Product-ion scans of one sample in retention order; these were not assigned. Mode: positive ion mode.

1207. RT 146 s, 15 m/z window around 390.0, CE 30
abundant (>50%)	149.0233, 374.8340
less abundant (15-50%)	84.9601, 226.8931, 51.9407, 254.8876, 204.9581, 358.8371, 248.9482, 384.8245, 336.8026, 55.9351, 105.0336, 72.9377, 89.0602, 388.8839, 208.8829, 381.7985, 373.8228, 368.8897, 236.8782, 119.0496, 314.8674, 224.9269, 335.8487, 81.0341, 274.9099, 196.9326

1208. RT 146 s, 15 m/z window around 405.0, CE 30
abundant (>50%)	226.8935, 336.8016, 51.9407, 149.0231, 352.8448, 84.9601, 308.8068
less abundant (15-50%)	55.9351, 204.9586, 340.8947, 208.8829, 254.8883, 326.8196, 314.8680, 404.9129, 282.8831, 119.0494, 86.0967, 358.8395, 84.0809, 105.0336, 248.9473, 374.8361, 384.8920, 224.9276, 264.8723, 342.8874, 297.8151

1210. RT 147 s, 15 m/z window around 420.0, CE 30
abundant (>50%)	149.0231, 71.0861
less abundant (15-50%)	85.1015, 57.0706, 51.9408, 384.8307, 346.8515, 402.8329, 84.9601, 314.8663, 226.8937, 119.0492, 72.0814, 328.8412, 286.8718, 70.0658, 91.0549, 91.7553, 118.0418, 330.9107, 55.9351, 103.0391
low abundance (<15%)	72.9377, 224.9267, 296.8593, 86.0968, 312.9020, 416.7966

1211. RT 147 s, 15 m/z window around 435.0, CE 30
abundant (>50%)	424.7758, 51.9408, 422.8448, 84.9601, 149.0234, 55.9351, 84.0814
less abundant (15-50%)	384.8320, 226.8949, 428.1338, 86.0967, 274.9101, 70.0658, 394.1781, 72.0813, 417.8662, 224.9266, 119.0493, 392.9441, 422.7825, 314.8681, 72.9375, 118.0418, 84.0450, 105.0339, 424.8387, 129.1022, 136.0618

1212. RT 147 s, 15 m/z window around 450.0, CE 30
abundant (>50%)	428.1335, 445.1598
less abundant (15-50%)	429.1371, 446.1627, 154.0499
low abundance (<15%)	98.0603, 424.7755, 321.0761, 410.1208, 201.0540, 267.0638, 314.8666, 386.7960, 430.1394, 149.0233, 414.7911, 51.9407, 58.0658, 126.0549, 339.0862, 271.0594, 362.7978, 447.1600, 336.8015

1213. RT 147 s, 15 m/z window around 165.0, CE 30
abundant (>50%)	84.9601, 165.0544, 90.9481, 157.0105, 72.9377
less abundant (15-50%)	104.9635, 122.9739, 132.9582, 150.9686, 158.9899, 56.9429, 102.9705, 108.9584, 61.0113, 155.0301, 72.0814
low abundance (<15%)	120.9808, 136.9529, 159.0130, 130.9807, 153.0507, 139.0349, 55.9351, 123.9453, 150.0304, 158.9535, 109.0649, 116.9658

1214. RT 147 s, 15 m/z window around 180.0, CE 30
abundant (>50%)	146.0598, 150.9509, 152.9665, 134.9560, 173.0054, 174.0547
less abundant (15-50%)	168.9615, 79.0217, 165.0544, 61.0113, 90.9481, 72.9377, 158.9899, 174.9847
low abundance (<15%)	147.0633, 89.9403, 136.9526, 132.9587, 84.9601, 56.9429, 125.9609, 171.0263, 107.9507, 168.9743, 169.0456, 118.9426, 154.9071, 108.9584

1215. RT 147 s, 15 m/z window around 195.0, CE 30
abundant (>50%)	173.0052, 184.9692, 192.1017, 84.9601, 187.0213, 168.9742
less abundant (15-50%)	189.0004, 185.0054, 174.9846, 90.9481, 150.9509, 72.9377, 152.9660, 157.0106, 134.9557, 55.9351, 191.1542, 132.9584, 194.1172, 168.9611, 166.9952, 183.0607, 186.9350, 125.0024, 61.0113, 135.0440, 51.9407, 150.9682

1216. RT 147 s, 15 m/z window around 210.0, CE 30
abundant (>50%)	196.9322
less abundant (15-50%)	203.0159, 90.9481, 72.9377, 186.9479, 178.0495, 189.0003, 56.9655, 206.0445, 150.9508
low abundance (<15%)	194.9426, 173.0053, 84.9602, 198.9850, 208.9546, 51.9407, 105.0338, 55.9351, 168.9742, 199.0541, 152.9662, 187.0210, 157.0106, 134.9558, 202.9637, 91.0546, 168.9372, 97.0080

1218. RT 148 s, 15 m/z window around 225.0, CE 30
abundant (>50%)	224.9270
less abundant (15-50%)	84.9602, 196.9322, 192.9104, 210.9209
low abundance (<15%)	102.9705, 224.1276, 72.9377, 91.0546, 214.9430, 222.9608, 222.9319, 178.9706, 56.9655, 186.9481, 174.8998, 90.9481, 208.9539, 208.8826

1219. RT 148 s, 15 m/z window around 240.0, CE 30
abundant (>50%)	226.8933
less abundant (15-50%)	208.8827, 224.9267
low abundance (<15%)	165.0544, 224.8978, 180.8877, 236.8775, 197.8905, 215.9012, 196.9320, 72.9377, 91.0546, 238.9425

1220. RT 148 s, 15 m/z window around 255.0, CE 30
abundant (>50%)	165.0545, 224.9269, 149.0232
less abundant (15-50%)	238.9421, 84.9602, 56.9655, 103.0545, 196.9323, 90.9481, 72.9377, 240.9392, 226.8938
low abundance (<15%)	51.9407, 227.8943, 248.9664, 196.9563, 166.0580, 136.9531, 55.9351, 163.0388, 222.9666, 218.8682, 176.9632, 178.9460, 208.9816, 220.9527, 234.9504, 253.8804

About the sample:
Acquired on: Thermo Q Exactive Orbitrap
Study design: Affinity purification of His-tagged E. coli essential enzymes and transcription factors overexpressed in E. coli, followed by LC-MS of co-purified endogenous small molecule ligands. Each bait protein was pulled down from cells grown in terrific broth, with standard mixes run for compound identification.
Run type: standard
Method: positive ion mode, C18 reversed phase
Material: small molecule standard mixes
Sample: sample source: standards (STD); chromatography: Reversed phase; Thermo Hypersil GOLD aQ C18 (100 x 2.1mm,1.9um)
Dataset: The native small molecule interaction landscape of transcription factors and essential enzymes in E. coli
